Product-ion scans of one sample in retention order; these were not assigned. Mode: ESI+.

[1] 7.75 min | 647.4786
647.479 100,
337.109 49,
338.114 4,
645.457 3,
645.408 3,
644.411 1,
133.087 1,
365.147 1,
644.459 1

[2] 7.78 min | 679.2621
365.141 100,
337.109 45,
677.490 37,
366.145 21,
338.112 9,
676.438 2,
367.144 2,
339.114 2,
676.490 1,
184.074 1

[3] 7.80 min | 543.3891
117.092 100,
337.111 67,
175.134 54,
541.378 53,
389.256 35,
447.298 29,
331.213 27,
313.214 22,
81.033 20,
505.342 20,
429.287 18,
540.369 18,
541.315 16,
506.344 14

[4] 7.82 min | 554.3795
554.379 100,
133.086 2,
551.367 2,
551.876 1,
552.370 1,
85.103 1,
89.059 1,
537.444 1,
117.091 1,
177.114 1,
505.341 1,
327.201 1,
313.207 1,
223.097 1

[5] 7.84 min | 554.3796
554.378 100,
551.370 2,
133.087 2,
89.060 1,
552.371 1,
177.113 1,
537.439 1,
505.340 1,
551.873 1,
447.295 1,
175.135 1,
551.839 1,
551.650 1

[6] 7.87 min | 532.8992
531.391 100,
117.092 42,
87.045 26,
99.083 19,
157.123 18,
530.369 16,
115.078 14,
175.134 13,
233.178 10,
529.383 9,
322.315 8,
108.087 8,
137.107 8,
59.051 7

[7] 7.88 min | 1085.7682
1085.771 100,
1083.760 2,
495.348 1,
1082.609 1,
175.133 1,
411.363 1,
461.375 1,
117.092 1,
183.102 1,
555.427 1,
145.104 1,
631.397 1,
501.390 1,
133.088 1

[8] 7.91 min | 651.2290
337.109 100,
338.112 23,
648.483 12,
411.366 9,
649.475 4,
412.371 4,
339.116 3,
647.486 3,
648.401 2,
647.399 2,
613.420 2

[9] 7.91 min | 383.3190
383.319 100,
176.970 7,
107.087 7,
135.118 6,
175.113 5,
157.105 4,
170.965 4,
236.994 4,
178.966 4,
260.008 3,
187.988 3,
159.115 3,
95.087 3,
307.266 3

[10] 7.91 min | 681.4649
365.141 100,
681.465 83,
337.110 53,
366.144 21,
338.112 14,
679.451 13,
678.492 8,
498.425 7,
411.366 7,
353.274 5,
412.373 3,
367.142 3,
647.417 2,
499.428 2

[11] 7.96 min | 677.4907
677.491 100,
365.140 60,
337.109 33,
366.142 10,
338.110 5,
675.471 3,
498.420 2,
411.371 1,
647.429 1,
156.103 1,
283.268 1,
647.389 1,
674.438 1,
147.081 1

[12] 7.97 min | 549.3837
549.383 100,
547.367 9,
337.107 6,
546.411 3,
338.117 2,
547.875 1,
381.190 1,
115.076 1,
233.079 1,
546.355 1,
421.234 1,
259.124 1,
161.131 1,
411.369 1

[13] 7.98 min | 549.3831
549.383 100,
547.369 9,
546.413 8,
337.109 7,
421.223 2,
338.110 2,
233.083 2,
546.366 1,
115.075 1,
381.192 1,
243.120 1,
547.877 1,
89.061 1,
155.069 1

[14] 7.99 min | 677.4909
365.140 100,
677.489 53,
337.109 53,
366.143 19,
338.110 11,
675.451 4,
494.428 2,
674.497 2,
215.129 2,
307.269 2,
283.266 2,
674.459 2,
339.110 2,
512.430 2

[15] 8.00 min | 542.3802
115.076 100,
387.237 31,
539.363 27,
173.117 20,
445.284 16,
446.293 15,
337.110 15,
540.366 13,
505.338 13,
97.068 13,
117.090 12,
133.087 12,
311.184 11,
81.033 11

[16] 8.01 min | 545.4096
545.409 100,
337.107 4,
115.077 2,
387.243 1,
543.348 1,
389.259 1,
233.078 1

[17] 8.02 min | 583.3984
583.400 100,
581.406 2,
581.370 1,
580.394 1,
89.060 1,
133.086 1,
558.025 1,
267.159 1,
177.115 1,
233.179 1,
365.140 1,
139.075 1,
117.093 1,
175.134 1

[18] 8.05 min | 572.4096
117.092 100,
175.135 53,
337.109 43,
569.403 37,
505.343 36,
313.202 34,
447.302 32,
389.254 31,
365.142 30,
563.382 26,
99.081 26,
261.114 25,
233.178 23,
331.213 21

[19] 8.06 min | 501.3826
501.381 100,
498.286 1,
442.222 1,
109.103 1,
499.296 1

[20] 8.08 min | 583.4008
583.400 100,
558.025 1,
175.132 1,
580.885 1,
581.384 1,
580.384 1,
117.093 1,
505.337 1

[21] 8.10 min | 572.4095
117.092 100,
389.256 83,
569.409 78,
447.297 75,
505.339 71,
563.382 69,
337.110 51,
175.135 49,
313.204 45,
570.415 40,
331.214 37,
233.177 36,
371.246 32,
255.160 31

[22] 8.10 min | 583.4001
583.400 100,
117.092 1,
175.134 1,
317.175 1,
581.377 1,
563.386 1,
447.294 1,
580.388 1,
580.887 1,
331.213 1,
313.201 1

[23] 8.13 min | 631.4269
631.427 100,
629.466 2,
629.411 1,
297.028 1

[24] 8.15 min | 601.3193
601.319 100,
315.100 44,
259.036 19,
527.245 19,
545.256 17,
499.250 15,
179.070 15,
471.182 11,
316.103 6,
501.265 6,
528.247 5,
443.187 5,
500.252 4,
546.260 3

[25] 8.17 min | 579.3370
262.998 100,
180.991 52,
235.003 35,
244.987 22,
319.060 13,
216.991 12,
237.054 9,
162.981 9,
264.002 9,
219.007 9,
199.002 7,
449.198 6,
152.996 6,
375.123 5

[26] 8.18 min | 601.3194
601.319 100,
315.101 48,
259.037 21,
527.245 19,
179.070 17,
545.255 17,
499.250 16,
471.182 11,
316.104 6,
443.187 6,
528.249 5,
501.264 5,
500.253 4,
546.260 4

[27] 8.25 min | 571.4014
569.410 100,
115.077 33,
337.108 17,
383.210 13,
568.391 12,
311.189 11,
117.092 10,
387.235 9,
503.329 9,
99.081 7,
313.276 7,
369.230 7,
329.198 7,
261.112 7

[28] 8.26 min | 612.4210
612.421 100,
411.369 4,
393.356 4,
412.370 2,
394.358 1,
610.414 1,
609.428 1,
157.103 1,
317.175 1,
173.135 1,
159.118 1,
429.375 1,
609.357 1,
389.261 1

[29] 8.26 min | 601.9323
315.101 100,
527.244 40,
259.037 38,
545.256 33,
499.250 30,
179.069 29,
471.181 21,
117.092 15,
316.104 14,
443.186 11,
501.263 11,
528.248 11,
500.253 10,
546.259 9

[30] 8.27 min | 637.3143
581.250 100,
393.091 38,
525.186 32,
582.253 29,
337.029 29,
637.313 28,
634.430 11,
469.125 9,
635.438 8,
325.207 8,
526.194 8,
583.257 7,
635.385 7,
337.108 6

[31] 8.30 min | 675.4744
675.473 100,
365.139 84,
337.108 43,
672.447 22,
615.432 16,
673.445 14,
673.482 14,
616.431 9,
512.434 7,
672.941 7,
581.256 7,
366.138 5,
671.954 4,
338.111 4

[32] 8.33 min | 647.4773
647.478 100,
337.108 84,
338.110 9,
645.440 8,
519.264 5,
612.418 3,
644.399 2,
645.355 2,
197.078 1,
133.086 1,
331.222 1,
333.194 1,
520.269 1,
371.208 1

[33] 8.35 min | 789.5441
789.544 100,
337.109 3,
310.288 1,
309.281 1,
365.142 1,
787.517 1,
338.109 1,
471.345 1,
359.217 1,
472.357 1

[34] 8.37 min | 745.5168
745.516 100,
429.377 1,
411.366 1,
743.513 1,
309.284 1,
310.286 1

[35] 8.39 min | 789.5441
789.544 100,
787.519 5,
337.106 5,
365.138 3,
551.334 2,
475.328 2,
786.511 2,
477.352 2,
787.998 2,
184.078 2,
615.433 2,
117.091 1,
235.130 1,
133.087 1

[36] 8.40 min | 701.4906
701.491 100,
310.288 1

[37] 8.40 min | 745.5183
745.517 100,
743.521 2,
411.361 2,
742.507 2,
429.377 2,
412.367 1,
742.456 1,
743.400 1,
568.463 1,
365.146 1,
509.350 1,
310.282 1,
175.096 1,
337.100 1

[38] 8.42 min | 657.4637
657.464 100,
655.462 1,
309.283 1,
310.286 1

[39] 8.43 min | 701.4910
701.489 100,
699.454 2,
698.468 2,
337.112 1,
309.278 1,
133.088 1,
137.093 1,
401.229 1,
365.154 1,
267.088 1,
421.232 1,
227.129 1,
137.063 1,
273.181 1

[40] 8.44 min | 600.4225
115.076 100,
387.241 29,
445.285 25,
173.118 24,
597.399 24,
365.142 22,
311.187 19,
499.257 17,
413.378 15,
261.129 14,
505.338 14,
117.093 13,
175.136 12,
598.428 12

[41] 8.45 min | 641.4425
641.442 100,
305.158 2,
337.112 2,
639.429 1,
117.092 1,
638.432 1,
175.133 1,
639.381 1,
389.258 1,
325.203 1,
621.423 1,
563.389 1,
133.087 1

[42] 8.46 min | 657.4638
657.462 100,
655.457 4,
261.112 3,
654.464 2,
654.435 2,
337.106 2,
611.411 1,
610.406 1,
309.280 1,
307.195 1,
313.208 1,
121.100 1,
137.135 1,
163.113 1

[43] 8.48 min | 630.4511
117.092 100,
175.135 87,
389.255 80,
447.299 49,
233.177 40,
505.342 40,
621.426 39,
563.384 35,
313.204 35,
627.423 34,
331.214 28,
371.243 27,
429.289 27,
255.156 21

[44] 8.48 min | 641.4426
641.442 100,
117.092 1,
639.439 1,
447.295 1

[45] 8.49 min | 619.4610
540.012 100,
477.996 37,
558.023 30,
455.993 21,
393.975 21,
475.999 17,
413.981 16,
415.978 13,
117.093 10,
331.958 10,
184.075 10,
175.136 8,
541.013 7,
351.961 7

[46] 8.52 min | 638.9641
117.092 100,
637.429 83,
505.343 81,
175.135 67,
331.215 56,
621.424 55,
233.176 50,
309.283 50,
563.385 48,
389.253 41,
297.283 37,
310.286 37,
447.296 34,
635.428 30

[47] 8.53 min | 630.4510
117.092 100,
389.256 78,
447.298 74,
175.134 58,
505.341 58,
621.427 48,
563.386 45,
313.202 35,
331.214 35,
233.177 30,
115.077 29,
99.082 27,
371.244 23,
506.344 20

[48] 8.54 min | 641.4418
641.443 100,
175.135 1,
117.094 1

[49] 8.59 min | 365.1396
365.139 100,
105.035 5,
176.971 5,
243.101 4,
161.133 4,
164.921 3,
163.943 3

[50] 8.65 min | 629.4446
115.077 100,
626.425 67,
627.440 39,
445.281 32,
626.922 30,
387.240 29,
311.189 29,
117.093 26,
503.325 23,
447.297 18,
629.454 17,
313.198 16,
157.124 14,
175.134 14

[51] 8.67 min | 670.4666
670.465 100,
117.094 1,
667.429 1,
667.086 1,
563.385 1,
447.297 1,
668.469 1,
667.498 1

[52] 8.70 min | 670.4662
670.466 100,
117.093 1,
667.423 1,
447.300 1,
667.094 1,
389.256 1

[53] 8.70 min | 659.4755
117.093 100,
175.135 84,
447.299 71,
389.258 56,
505.342 56,
563.386 47,
313.204 45,
621.430 44,
233.177 41,
331.215 29,
371.247 22,
186.126 20,
448.304 18,
657.499 18

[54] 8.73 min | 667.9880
665.437 100,
117.092 70,
447.299 69,
505.343 64,
389.259 52,
666.439 51,
175.135 48,
563.385 40,
621.432 35,
233.177 31,
157.106 31,
331.218 26,
665.502 26,
664.466 24

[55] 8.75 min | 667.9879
117.093 100,
447.300 92,
389.257 91,
665.444 77,
621.429 76,
505.341 64,
666.441 60,
175.135 56,
563.385 49,
170.122 47,
186.128 43,
448.303 37,
506.349 36,
664.459 34

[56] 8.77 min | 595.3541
595.355 100,
593.339 94,
537.276 20,
539.290 18,
593.713 16,
337.109 9,
481.211 7,
465.220 7,
538.274 7,
463.209 6,
493.273 5,
592.419 5,
540.302 4,
397.350 3

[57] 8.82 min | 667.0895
667.090 100,
664.474 12,
115.077 11,
665.482 11,
663.954 8,
117.092 5,
177.115 5,
149.099 4,
447.301 4,
389.253 4,
663.493 4,
133.086 4,
215.019 4,
505.348 4

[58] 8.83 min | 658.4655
115.077 100,
655.439 59,
655.941 51,
213.114 50,
227.131 49,
445.281 40,
401.219 37,
656.441 32,
117.092 31,
505.342 30,
383.211 30,
639.453 27,
447.298 26,
157.088 26

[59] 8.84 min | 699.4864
699.484 100,
696.444 6,
540.470 5,
696.112 2,
697.468 2,
697.104 2,
696.776 2,
156.103 1,
337.110 1,
138.092 1,
389.256 1,
541.467 1,
585.419 1,
522.464 1

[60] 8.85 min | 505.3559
505.356 100,
502.356 6,
503.372 3,
503.416 2,
502.856 2,
471.357 2,
181.051 1,
251.130 1,
365.140 1,
133.088 1,
249.109 1,
105.071 1

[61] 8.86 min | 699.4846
699.485 100,
696.444 2,
540.467 2,
696.105 1,
311.297 1,
696.772 1,
175.136 1,
389.257 1,
541.476 1,
697.462 1,
337.105 1,
117.092 1,
447.298 1,
505.345 1

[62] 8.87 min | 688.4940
175.134 100,
117.093 97,
505.340 66,
389.254 57,
233.177 54,
447.303 52,
524.474 47,
563.383 42,
331.212 37,
621.425 34,
479.265 34,
679.473 31,
186.125 30,
497.279 24

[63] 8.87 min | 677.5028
365.139 100,
337.107 47,
117.091 23,
366.142 22,
175.133 16,
338.110 11,
108.087 11,
157.124 10,
115.077 9,
99.082 8,
675.475 7,
233.177 7,
87.046 6,
137.107 6

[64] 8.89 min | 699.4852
699.485 100,
540.470 1,
447.295 1,
117.093 1,
389.257 1,
311.296 1,
505.341 1,
696.442 1,
175.136 1,
563.386 1

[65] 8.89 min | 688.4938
117.092 100,
447.296 83,
175.134 79,
505.340 72,
389.254 69,
621.425 54,
563.382 50,
679.467 50,
331.213 39,
233.177 39,
313.203 33,
157.124 26,
157.104 26,
186.125 24

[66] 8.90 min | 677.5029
365.140 100,
337.108 53,
175.134 33,
117.092 28,
108.087 21,
157.123 21,
87.045 19,
137.107 14,
366.142 14,
99.082 13,
233.176 13,
115.077 12,
675.478 8,
166.127 7

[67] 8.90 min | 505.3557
505.355 100,
387.254 2,
249.112 2,
502.361 2,
502.858 2,
503.341 2,
151.080 1,
388.254 1,
411.359 1

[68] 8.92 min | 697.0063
117.092 100,
563.380 80,
447.298 76,
389.252 74,
505.342 66,
175.134 62,
695.451 53,
679.462 53,
621.429 51,
331.211 45,
233.176 40,
390.260 34,
157.104 34,
99.083 32

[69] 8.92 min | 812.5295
812.528 100,
133.087 3,
177.115 2,
144.077 1,
166.093 1,
809.544 1,
810.530 1,
89.060 1,
417.378 1,
221.140 1,
149.098 1,
291.232 1,
147.083 1,
135.081 1

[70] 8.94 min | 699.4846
699.485 100,
389.254 1,
175.134 1,
447.296 1,
505.340 1,
117.093 1

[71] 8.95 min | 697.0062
694.465 100,
693.464 96,
695.470 57,
505.346 35,
175.134 31,
447.301 29,
389.253 28,
117.092 21,
563.384 19,
331.213 14,
313.202 13,
506.359 13,
186.125 12,
157.105 12

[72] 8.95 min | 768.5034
768.502 100,
133.087 3,
765.523 2,
89.061 1,
177.112 1,
766.508 1,
337.109 1,
121.067 1,
291.234 1,
144.078 1,
188.105 1,
766.026 1,
166.095 1,
533.352 1

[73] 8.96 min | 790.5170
790.515 100,
133.088 3,
177.113 2,
89.060 1,
788.537 1,
121.066 1,
788.036 1,
188.104 1,
337.111 1,
147.080 1,
787.558 1,
291.232 1,
149.099 1,
166.090 1

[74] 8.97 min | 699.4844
699.484 100,
696.461 1,
117.092 1,
115.077 1,
447.298 1,
389.256 1,
563.383 1,
233.176 1,
175.136 1

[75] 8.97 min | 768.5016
768.501 100,
133.087 2,
177.115 1,
89.061 1,
766.531 1,
765.516 1,
124.081 1,
121.069 1,
166.090 1,
337.108 1,
149.098 1,
291.233 1,
275.238 1

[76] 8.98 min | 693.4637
693.463 100,
505.355 16,
437.223 9,
211.097 9,
691.451 8,
506.359 6,
483.375 3,
438.222 3,
227.129 3,
563.387 2,
115.076 2,
447.297 2,
117.091 2,
690.469 2

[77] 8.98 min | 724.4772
724.474 100,
721.497 2,
177.113 2,
133.087 2,
117.093 1,
188.106 1,
291.238 1,
166.092 1,
89.060 1,
157.124 1,
721.995 1,
689.483 1,
722.518 1,
87.047 1

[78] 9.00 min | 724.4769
724.475 100,
133.087 2,
721.504 2,
117.092 1,
175.133 1,
722.491 1,
149.097 1,
291.233 1,
89.061 1,
260.244 1,
177.115 1,
131.072 1,
144.079 1,
165.093 1

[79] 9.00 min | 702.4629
699.484 100,
699.986 72,
702.461 63,
700.487 32,
698.980 29,
365.139 2,
698.470 1

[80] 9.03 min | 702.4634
702.463 100,
699.486 73,
699.988 52,
698.981 27,
700.490 23,
365.142 3,
133.088 2,
698.479 2,
337.110 1,
89.061 1,
271.158 1

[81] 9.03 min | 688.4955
684.964 100,
115.077 90,
685.467 87,
117.093 49,
389.256 41,
445.286 39,
387.241 35,
447.301 35,
685.969 26,
686.446 23,
563.385 22,
503.326 22,
331.213 21,
505.341 21

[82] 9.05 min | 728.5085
728.509 100,
724.979 44,
725.479 34,
725.982 12,
726.481 3,
724.476 2,
175.135 2,
702.462 1,
389.255 1,
117.093 1,
679.473 1,
447.299 1,
233.178 1,
621.422 1

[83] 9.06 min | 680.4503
680.450 100,
365.141 17,
337.109 9,
677.459 4,
366.143 3,
677.957 2,
338.113 2,
678.458 2,
133.088 1,
661.965 1,
661.455 1,
89.063 1,
87.045 1,
117.092 1

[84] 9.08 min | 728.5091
728.510 100,
724.979 20,
725.481 15,
725.982 5,
726.484 2,
724.480 1,
175.135 1,
117.092 1,
447.301 1,
233.177 1,
389.258 1,
115.075 1,
563.384 1,
621.428 1

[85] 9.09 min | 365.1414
365.139 100,
149.025 7,
243.104 7,
105.037 5,
145.104 5,
163.076 4,
363.141 4

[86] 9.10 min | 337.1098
337.109 100,
95.087 12,
97.104 10,
163.151 9,
135.119 9,
121.102 8,
149.132 8,
137.137 8,
139.113 8,
111.081 8,
109.105 6,
81.072 6,
100.082 6,
83.087 5

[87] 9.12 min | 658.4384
658.437 100,
655.457 2,
638.625 1,
656.460 1,
133.089 1,
282.281 1,
177.116 1,
639.617 1,
656.745 1,
147.080 1,
533.351 1,
419.234 1,
144.077 1,
89.062 1

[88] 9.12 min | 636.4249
636.424 100,
633.451 2,
133.087 1,
85.103 1,
634.480 1,
165.095 1,
177.110 1,
463.262 1,
634.436 1,
634.769 1,
166.094 1,
247.208 1,
337.112 1,
163.113 1

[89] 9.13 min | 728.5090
728.508 100,
724.977 4,
725.481 4,
725.982 1,
447.302 1,
389.258 1,
117.093 1,
175.134 1,
505.343 1,
563.381 1,
621.427 1,
726.484 1

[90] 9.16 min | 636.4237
636.423 100,
633.446 4,
634.449 2,
133.088 2,
165.096 1,
633.166 1,
463.263 1,
428.367 1,
365.140 1,
573.851 1,
232.100 1,
593.366 1,
144.079 1,
337.112 1

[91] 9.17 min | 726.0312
724.476 100,
723.404 17,
117.093 16,
505.339 15,
337.108 13,
447.298 11,
563.384 11,
115.077 10,
389.257 10,
175.136 8,
233.175 7,
621.428 6,
679.470 6,
186.126 5

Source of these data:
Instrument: maXis
Material: swab
Dose: low
Project: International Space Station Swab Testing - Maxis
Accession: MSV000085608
